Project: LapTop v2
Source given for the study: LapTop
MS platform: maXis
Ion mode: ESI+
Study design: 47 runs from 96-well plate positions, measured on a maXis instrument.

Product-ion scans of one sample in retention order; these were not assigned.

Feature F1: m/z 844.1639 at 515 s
strong (>30%): 265.9622 291.1617 362.9244 824.5916 840.5948 841.5736 841.9194 842.5542 842.5979 842.6492

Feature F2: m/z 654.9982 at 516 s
strong (>30%): 401.2363 653.4958
medium (5-30%): 173.1558 185.1374 214.1542 243.1827 371.2393 402.2340 652.5188 652.9372

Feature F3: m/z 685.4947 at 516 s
strong (>30%): 226.9451 401.2309 405.2187 619.4371 661.4384 682.8989 683.4869 683.5203
medium (5-30%): 403.2411 427.8697

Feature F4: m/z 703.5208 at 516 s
strong (>30%): 669.4664 669.9681
medium (5-30%): 226.9519 670.4700 670.9733 701.4982
weak (<5%): 362.9268 607.3936 663.4515 700.4688

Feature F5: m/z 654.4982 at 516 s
strong (>30%): 173.1556 185.1331 401.2278 402.2349 651.5154 652.5071 654.4918
medium (5-30%): 651.9530 652.4292 652.4728

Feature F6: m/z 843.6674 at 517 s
strong (>30%): 226.9530 432.3618 839.5724 840.5641 841.5666 841.6395
medium (5-30%): 685.4395 806.0499 840.6284 841.1212

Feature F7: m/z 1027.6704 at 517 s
strong (>30%): 365.1376
medium (5-30%): 364.9709 366.1400 366.1776 367.1476 685.4373 686.4321 686.5063
weak (<5%): 226.9554 687.4199

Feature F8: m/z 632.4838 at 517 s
strong (>30%): 158.9652 226.9508 629.1021 629.4351 629.4491 629.4760
medium (5-30%): 629.0906 630.4321 630.4758 630.9233

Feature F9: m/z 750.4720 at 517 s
strong (>30%): 709.3784 710.3834 711.3825
medium (5-30%): 387.2065 487.1872 669.9703 685.4402 693.3495 694.3531 712.3870

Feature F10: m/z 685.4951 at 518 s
strong (>30%): 265.9638 401.2336 402.2316 403.2382 431.2900 654.4432 667.9230 682.5050 683.5037 683.5787

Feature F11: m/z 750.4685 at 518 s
strong (>30%): 709.3796 710.3832 711.3802
medium (5-30%): 473.1488 669.4711 685.4437 693.3554 694.3630 712.3804 748.5274

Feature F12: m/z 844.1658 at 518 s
strong (>30%): 226.9524 265.9602 401.9409 432.3515 473.2744 819.8408 840.5442 841.5674 841.6577 842.5771

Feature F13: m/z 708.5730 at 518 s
strong (>30%): 383.1394 439.2070 440.2063 495.2641 551.3248 607.3864 663.4525 670.4680 670.9655
medium (5-30%): 706.5522

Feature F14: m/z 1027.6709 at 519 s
strong (>30%): 365.1377
medium (5-30%): 158.9636 226.9537 366.1393 685.4307 686.4316
weak (<5%): 297.9785 363.2440 367.1467 687.4346

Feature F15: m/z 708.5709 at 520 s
strong (>30%): 327.0795 383.1407 439.2016 495.2650
medium (5-30%): 307.1047 384.1479 440.2021 441.2067 496.2635 705.4999

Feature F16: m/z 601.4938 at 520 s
strong (>30%): 317.1733 318.1778
medium (5-30%): 179.0710 284.9747 299.2069 377.0544 469.3313 598.4358 599.4257 599.4609

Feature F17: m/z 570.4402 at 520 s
strong (>30%): 199.1637 226.9505 343.2230 368.2218 505.4001 527.3789 550.9698 566.3862
medium (5-30%): 285.1762 533.0631

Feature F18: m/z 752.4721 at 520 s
strong (>30%): 693.3511 709.3809 710.3820 711.3788
medium (5-30%): 331.1509 695.3431 696.3564 712.3784 713.3793 749.5186

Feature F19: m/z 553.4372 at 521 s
strong (>30%): 313.1805
medium (5-30%): 142.9406 263.1952 264.1969 298.3431 314.1838 315.1841 550.6361 550.8531 551.6268

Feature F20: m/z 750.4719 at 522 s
strong (>30%): 709.3793 710.3813 711.3796
medium (5-30%): 333.0662 471.1473 693.3422 694.3526 695.3498 712.3853 748.5071

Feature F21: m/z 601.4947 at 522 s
strong (>30%): 317.1706 318.1784
medium (5-30%): 145.1260 155.0670 284.1797 315.1613 345.2157 359.2526 534.4184 599.4764

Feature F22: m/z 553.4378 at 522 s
strong (>30%): 313.1798
medium (5-30%): 142.9370 216.8493 263.1952 314.1837 315.1774 385.2029 551.3703 551.4880 551.6266

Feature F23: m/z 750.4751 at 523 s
strong (>30%): 709.3810 710.3851 711.3795
medium (5-30%): 331.1463 471.1455 693.3428 694.3453 695.3628 712.3848 748.5172

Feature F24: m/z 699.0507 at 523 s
strong (>30%): 158.9624 226.9532 362.9259 696.4586 697.4584
medium (5-30%): 669.4632 669.9641 672.7674 695.5062 696.1569

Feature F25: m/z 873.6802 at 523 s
strong (>30%): 226.9501 265.9571 294.9426 430.9053 843.5924 844.0879 870.6208 871.2487 871.5730 871.6354

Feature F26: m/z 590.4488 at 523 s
strong (>30%): 142.9389 265.9604 325.2093 511.2755 570.0453 570.3914 587.4211 587.5461 588.4258 588.5405

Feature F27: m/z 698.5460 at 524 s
strong (>30%): 158.9644 226.9520 239.1257 417.2272 430.9169 695.5272 696.5281
medium (5-30%): 668.1812 696.7199 696.9620

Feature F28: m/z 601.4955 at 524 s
strong (>30%): 317.1735 318.1749
medium (5-30%): 158.9659 315.1633 318.2132 319.1885 345.1968 411.3621 599.4824
weak (<5%): 213.2165

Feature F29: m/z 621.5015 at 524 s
strong (>30%): 433.3510 619.4684
medium (5-30%): 164.9204 211.0912 363.2345 399.2591 617.9302 618.4487 618.9261 619.7556

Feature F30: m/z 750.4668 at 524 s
strong (>30%): 709.3836 710.3832 711.3775 712.3870
medium (5-30%): 147.1208 471.1428 693.3444 694.3574 747.5085 748.0018

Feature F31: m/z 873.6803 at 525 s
strong (>30%): 226.9527 837.5861 843.5887 844.0994 844.5962 869.5609 870.1094 870.9343 871.5781 871.6293

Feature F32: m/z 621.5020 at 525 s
strong (>30%): 211.0948 619.4557
medium (5-30%): 71.9584 158.9696 434.3528 525.2929 605.4388 609.0699 618.9214 619.4091

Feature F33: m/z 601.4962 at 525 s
strong (>30%): 317.1721
medium (5-30%): 167.1043 226.9529 315.1629 318.1758 411.3646 412.3662 413.3739 599.4155
weak (<5%): 411.2969

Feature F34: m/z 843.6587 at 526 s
strong (>30%): 197.9751 226.9531 294.9449 643.4435 708.4539 779.4225 827.5192 839.5966 840.6438 841.6014

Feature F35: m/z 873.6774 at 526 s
strong (>30%): 226.9520 362.9267 430.9145 843.5911 844.1030 845.0923 852.5387 870.6556 871.5794 871.6371

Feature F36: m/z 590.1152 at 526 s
strong (>30%): 142.9406 305.1664 306.1800 433.3503 511.2749 512.2904 570.2816 587.4560 588.3933 588.5396

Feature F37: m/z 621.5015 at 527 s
strong (>30%): 164.9158 249.1445 619.4548
medium (5-30%): 123.1188 211.0940 340.1954 584.8632 589.4745 608.4445 618.4326

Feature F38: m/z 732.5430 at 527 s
strong (>30%): 698.4829 698.9892 699.4924
medium (5-30%): 158.9648 226.9514 337.0973 686.1192 699.9787 700.4954 730.5367

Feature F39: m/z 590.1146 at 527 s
strong (>30%): 142.9371 302.2188 305.1699 511.2838 570.0739 586.4561 587.4165 587.6178 588.4180
medium (5-30%): 566.7124

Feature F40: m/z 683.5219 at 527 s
strong (>30%): 267.1209 271.9186 401.2280 680.4976 681.4706 681.5219 681.9697
medium (5-30%): 164.9190 402.2313 664.4320

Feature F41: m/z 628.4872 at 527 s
strong (>30%): 226.9531 317.1740 318.1758 347.2127 411.3558 605.4315 621.4628 625.4423 625.4855 626.4647

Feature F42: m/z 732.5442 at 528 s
strong (>30%): 698.4860 698.9897
medium (5-30%): 158.9600 226.9523 697.4913 699.0521 699.4878 699.9871 729.5300 730.5283

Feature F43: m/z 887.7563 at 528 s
strong (>30%): 226.9507 232.9046 263.1429 271.9167 470.9261 585.0215 690.5429 748.5129 885.6243 885.7495

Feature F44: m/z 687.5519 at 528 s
strong (>30%): 684.4689 684.9703 685.4311 685.4926 685.9985
medium (5-30%): 173.1536 185.1284 214.1577 271.9093 683.4749

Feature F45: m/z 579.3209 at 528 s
strong (>30%): 142.9367 164.9219
medium (5-30%): 121.0446 133.1081 161.1324 166.9137 220.0172 518.3134 577.4024 577.4362

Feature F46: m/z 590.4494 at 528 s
strong (>30%): 142.9375
medium (5-30%): 365.1399 511.2877 586.8974 587.4254 587.8868 588.4075 588.4902 588.5477 588.9053

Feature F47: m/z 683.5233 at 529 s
strong (>30%): 115.1136 173.1544 231.1937 265.9633 271.9111 401.2306 402.2251 681.4639 681.5230 681.6847

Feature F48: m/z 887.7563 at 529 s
strong (>30%): 158.9635 164.9198 362.9295 698.9672 885.0943 885.6443
medium (5-30%): 216.9256 495.8101 869.3043 884.6234

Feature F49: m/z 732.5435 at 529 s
strong (>30%): 698.4874 698.9885 699.4895
medium (5-30%): 226.9508 697.9860 699.9906 700.5010 729.5259 730.5278 730.5727

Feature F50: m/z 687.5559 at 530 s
strong (>30%): 164.9195 173.1538 214.1520 683.9658 684.4673 685.4402 685.4875 686.0068
medium (5-30%): 403.2472 684.9761

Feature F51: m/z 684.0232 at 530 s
strong (>30%): 173.1562 185.1317 214.1537 311.2254 403.2520 680.7084 681.4738 681.5277 681.9664 682.4681

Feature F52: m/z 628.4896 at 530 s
strong (>30%): 345.2725 347.2237 454.2221 594.4392 603.4131 604.7278 612.4120 623.5225 625.4508 626.4343

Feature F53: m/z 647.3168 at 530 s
strong (>30%): 164.9194 166.9189 232.9083 645.4658
medium (5-30%): 158.0603 179.0685 361.1919 576.5116 605.4225 628.1091

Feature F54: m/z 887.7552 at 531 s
strong (>30%): 226.9524 629.4062 631.4179 698.4887 802.2073 840.8773 867.2581 883.5778 885.6099 887.7682

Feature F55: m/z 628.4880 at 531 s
strong (>30%): 123.1170 180.1160 215.1372 241.0972 371.2509 427.8904 474.7285 586.5588 590.3890 626.4815

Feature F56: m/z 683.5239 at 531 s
strong (>30%): 173.1539 214.1574 304.9747 337.1042 401.2364 486.3594 545.3549 681.4628 681.5394 681.9641

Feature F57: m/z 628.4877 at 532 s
strong (>30%): 226.9566 341.0767 343.1892 343.2232 345.2012 582.4954 613.4193 624.9254 625.4864 626.8977

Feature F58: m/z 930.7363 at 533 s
strong (>30%): 226.9539 265.9658 401.9396 459.3846 844.1086 927.6385 927.7162 928.6594
medium (5-30%): 699.5667 928.1293

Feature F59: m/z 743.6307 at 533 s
strong (>30%): 226.9488 265.9605 430.2816 460.2245 485.2810 487.3248 740.5287 741.5190 741.5679
medium (5-30%): 739.5623

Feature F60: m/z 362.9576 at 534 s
strong (>30%): 75.0160 90.9780 158.9634 193.1475 226.1560 226.9482 243.0935 321.1474 361.1537 361.2387

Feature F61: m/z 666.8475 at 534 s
strong (>30%): 158.9645 226.9499 431.9166 449.9840 548.9630 596.9125 624.4161 663.4849 664.4180 664.5469

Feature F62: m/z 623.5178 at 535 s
strong (>30%): 211.0943 395.3656 621.4760
medium (5-30%): 135.1438 271.1738 485.3566 511.8994 620.4817 621.5223 621.7590

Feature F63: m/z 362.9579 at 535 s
strong (>30%): 94.8885 116.9663 158.9605 226.9500 229.0751 243.0998 247.1609 293.1351 317.2110 361.2271

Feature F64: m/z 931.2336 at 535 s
strong (>30%): 226.9558 929.6337 929.6721
medium (5-30%): 226.9520 353.0483 585.4536 907.1101 927.6399 927.7063 928.6125

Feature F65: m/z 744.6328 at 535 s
strong (>30%): 158.9640 226.9530 460.5359 485.2926 486.2934 487.3190 488.3228 698.4971 741.5592 742.5680

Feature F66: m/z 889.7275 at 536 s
strong (>30%): 226.9520 265.9596 631.3956 632.4186 697.5672 853.5772 872.5937 887.6112 887.6703 888.0966

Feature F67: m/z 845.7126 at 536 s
strong (>30%): 843.5913 844.0896
medium (5-30%): 158.9642 226.9484 233.0698 265.9534 301.2119 645.4451 646.4736 842.5882

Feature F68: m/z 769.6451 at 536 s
strong (>30%): 158.9651 226.9527 265.9609 362.9291 767.5995
medium (5-30%): 430.9145 698.4902 699.5061 744.8715 765.5541

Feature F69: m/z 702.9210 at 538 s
strong (>30%): 226.9545 698.9930 699.4934 699.9940
medium (5-30%): 362.9281 365.1375 417.2227 430.9153 700.4934 700.5424

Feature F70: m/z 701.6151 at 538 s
strong (>30%): 698.4896 698.9919 699.4942
medium (5-30%): 158.9648 226.9551 417.2287 699.9916
weak (<5%): 697.4678 699.1511 699.3101

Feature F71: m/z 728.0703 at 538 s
strong (>30%): 262.2585 593.4620 685.4405 686.4387 698.4918 725.5177 726.4993
medium (5-30%): 698.9842 725.2383 725.9882

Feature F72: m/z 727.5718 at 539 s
strong (>30%): 262.2520 593.4543 657.4493 661.4397 685.4374 690.4839 698.4727 724.5598 725.4996 725.5512

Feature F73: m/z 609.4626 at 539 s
strong (>30%): 226.9509 229.1037 266.9644 267.1602 590.2887 598.4868 606.4559 607.4818 607.9202 609.4633

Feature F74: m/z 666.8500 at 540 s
strong (>30%): 158.9645 226.9508 311.3025 428.4138 430.9152 514.6649 597.2567 663.5225 664.4882 664.5335

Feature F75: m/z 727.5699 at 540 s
strong (>30%): 226.9537 657.4354 686.4344 698.4763 706.1548 716.8177 724.1446 724.8144 725.4539 725.5001

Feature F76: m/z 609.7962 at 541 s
strong (>30%): 158.9681 338.0973 365.1347 540.3280 544.9092 553.9471 583.9550 606.4207 607.4780 607.5602

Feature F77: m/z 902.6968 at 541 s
strong (>30%): 226.9517 362.9293 430.9167 856.8683 857.5554 872.6019 898.8540 899.6334 900.5899 900.6512

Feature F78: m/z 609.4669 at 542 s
strong (>30%): 129.9869 593.9100 606.4330 606.8806 607.4329
medium (5-30%): 157.0976 299.1619 335.2000 354.2681 607.7137

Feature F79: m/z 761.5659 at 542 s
strong (>30%): 727.5064 728.0085 728.5069
medium (5-30%): 158.9622 226.9512 265.9628 729.0157 758.5668 759.5489 760.0292

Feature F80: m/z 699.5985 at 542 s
strong (>30%): 158.9625 226.9522 362.9211 696.4987
medium (5-30%): 294.9386 311.2948 361.2322 696.8431 697.0172 697.5606

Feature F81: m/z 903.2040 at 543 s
strong (>30%): 226.9505 430.9164 899.6111 899.6655 901.6948
medium (5-30%): 247.8246 265.9632 362.9262 498.9011 770.8544

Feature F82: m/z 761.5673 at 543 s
strong (>30%): 727.5093 728.0098 728.5081
medium (5-30%): 216.9258 226.9499 729.0168 735.4734 758.5404 758.5848 759.5507

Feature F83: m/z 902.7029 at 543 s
strong (>30%): 226.9495 363.9346 401.9412 430.9151 498.8968 566.8913 634.8734 702.8533 899.6307 899.6686

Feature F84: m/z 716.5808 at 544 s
strong (>30%): 712.4784 712.9841 713.5361 713.9976
medium (5-30%): 115.1096 173.1543 265.9552 397.2774 431.2822 692.1186

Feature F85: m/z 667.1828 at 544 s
strong (>30%): 158.9649 226.9481 283.2575 312.3026 498.9095 663.5249 663.9353 665.4740 665.5306 665.5471

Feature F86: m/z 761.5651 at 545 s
strong (>30%): 727.5099 728.0092 728.5090
medium (5-30%): 226.9471 265.1539 728.3170 729.0126 757.5819 758.5751 759.5432

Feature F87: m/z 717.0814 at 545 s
strong (>30%): 173.1525 185.1345 226.9518 397.2740 713.5847 713.9990 714.5121 715.0349 715.4982 715.5327

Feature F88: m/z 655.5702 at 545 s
strong (>30%): 158.9593 271.1487 316.1613 333.1723 567.3622 609.7412 652.7877 653.4385 653.5230 653.7991

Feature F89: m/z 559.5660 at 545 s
strong (>30%): 158.9718 211.0932 216.9375 255.2522 298.2861 417.9854 427.3226 455.2783 527.3676 557.3556

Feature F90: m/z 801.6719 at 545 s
strong (>30%): 226.9512 545.3571 799.5254 799.6270
medium (5-30%): 158.9642 365.1417 728.0157 788.7574 798.5082 799.0535

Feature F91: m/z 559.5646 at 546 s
strong (>30%): 106.0873 191.0201 217.0892 271.8983 283.2816 287.1942 305.2006 359.1541 366.2930 546.5390

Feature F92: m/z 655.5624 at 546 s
strong (>30%): 214.1983 225.1050 226.9539 275.0585 344.2331 609.7543 628.3774 651.4688 653.1046 653.4611

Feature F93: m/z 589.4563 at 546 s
strong (>30%): 226.9504 230.2416 265.9568 314.3597 521.4146 586.4026 586.4847 587.4152 587.4721 587.4847

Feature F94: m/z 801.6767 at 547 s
strong (>30%): 129.9882 226.9511 545.3590 799.6188
medium (5-30%): 158.9606 303.2515 517.2786 559.4361 780.5238 798.5015

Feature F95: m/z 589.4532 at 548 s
strong (>30%): 159.9432 226.9496 333.1970 585.4114 586.4174 586.4931 587.4155 587.5009
medium (5-30%): 332.2031 436.3590

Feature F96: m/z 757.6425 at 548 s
strong (>30%): 727.5093 728.0057
medium (5-30%): 129.9890 728.5027 755.5974 756.0242
weak (<5%): 726.4769 729.0098 736.4759 755.5105

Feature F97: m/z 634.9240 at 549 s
strong (>30%): 158.9651 226.9522 362.9282
medium (5-30%): 265.9622 430.9152 631.3518 631.9489 632.4333 632.4677 633.0787

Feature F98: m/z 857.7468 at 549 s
strong (>30%): 216.9259 226.9555 265.9629 559.3974 676.4362 723.5889 831.5825 847.8112 853.6315 855.6078

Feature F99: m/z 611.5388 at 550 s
strong (>30%): 589.3978 609.4107 609.7425
medium (5-30%): 200.1162 433.2332 547.4515 590.0643 590.3946 590.7456 609.4971

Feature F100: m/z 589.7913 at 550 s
strong (>30%): 226.9527 303.6884 333.2010 583.9120 586.4326 586.9015 587.4697 587.4966 587.5467 587.8862
